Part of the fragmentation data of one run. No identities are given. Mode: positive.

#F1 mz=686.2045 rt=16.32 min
strong (>30%): 686.162 686.181 686.188 686.196 686.207 686.214 686.225
medium (5-30%): 685.870 685.936 686.018 686.144 686.236 686.425 686.458 686.469 686.506 686.543 686.617

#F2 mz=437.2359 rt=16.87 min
strong (>30%): 437.236
medium (5-30%): 181.022 377.120 377.205

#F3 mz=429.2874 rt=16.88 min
strong (>30%): 59.063 429.286 429.292
medium (5-30%): 59.069 117.113

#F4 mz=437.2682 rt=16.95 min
strong (>30%): 437.262 437.271
medium (5-30%): 59.065 181.018 377.128 377.192 377.203 378.136

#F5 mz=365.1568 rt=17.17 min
strong (>30%): 365.152 365.158
medium (5-30%): 59.063 282.982 304.984

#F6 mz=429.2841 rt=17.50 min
strong (>30%): 429.278
medium (5-30%): 59.059 59.068 344.125

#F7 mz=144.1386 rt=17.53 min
strong (>30%): 102.095 144.139
medium (5-30%): 59.060 60.043 60.048 102.088 102.092

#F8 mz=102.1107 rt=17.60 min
strong (>30%): 60.049 60.085 74.099
medium (5-30%): 58.068 74.103

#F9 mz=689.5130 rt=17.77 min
strong (>30%): 689.512
medium (5-30%): 411.240 629.364 629.867

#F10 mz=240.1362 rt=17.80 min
strong (>30%): 180.031 240.135
medium (5-30%): 127.084 134.091 179.024 180.997 182.001

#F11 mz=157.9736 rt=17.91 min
strong (>30%): 98.974 98.978 157.972 157.976
medium (5-30%): 98.958 98.961 98.964 113.983 116.945 130.048

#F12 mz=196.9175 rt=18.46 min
strong (>30%): 155.079 196.916
medium (5-30%): 113.033 113.039 152.925 155.098

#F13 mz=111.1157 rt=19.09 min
strong (>30%): 68.048 69.067 69.076 70.070 82.995 82.999 83.001 83.065
medium (5-30%): 56.020 56.053 83.035

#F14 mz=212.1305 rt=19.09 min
strong (>30%): 84.085 133.081 153.097 170.093 195.114 195.124 195.128 212.132
medium (5-30%): 84.078 168.154 170.080 170.122 193.916

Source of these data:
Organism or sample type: Homo sapiens
Preparation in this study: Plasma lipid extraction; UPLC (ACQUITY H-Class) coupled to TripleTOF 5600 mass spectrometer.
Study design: Plasma lipidomics of women with cervical intraepithelial neoplasia grades 1 and 2/3, cervical cancer, and healthy controls. The study asks how plasma lipids change along progression from normal to precancer to cancer.
Material: plasma
Title: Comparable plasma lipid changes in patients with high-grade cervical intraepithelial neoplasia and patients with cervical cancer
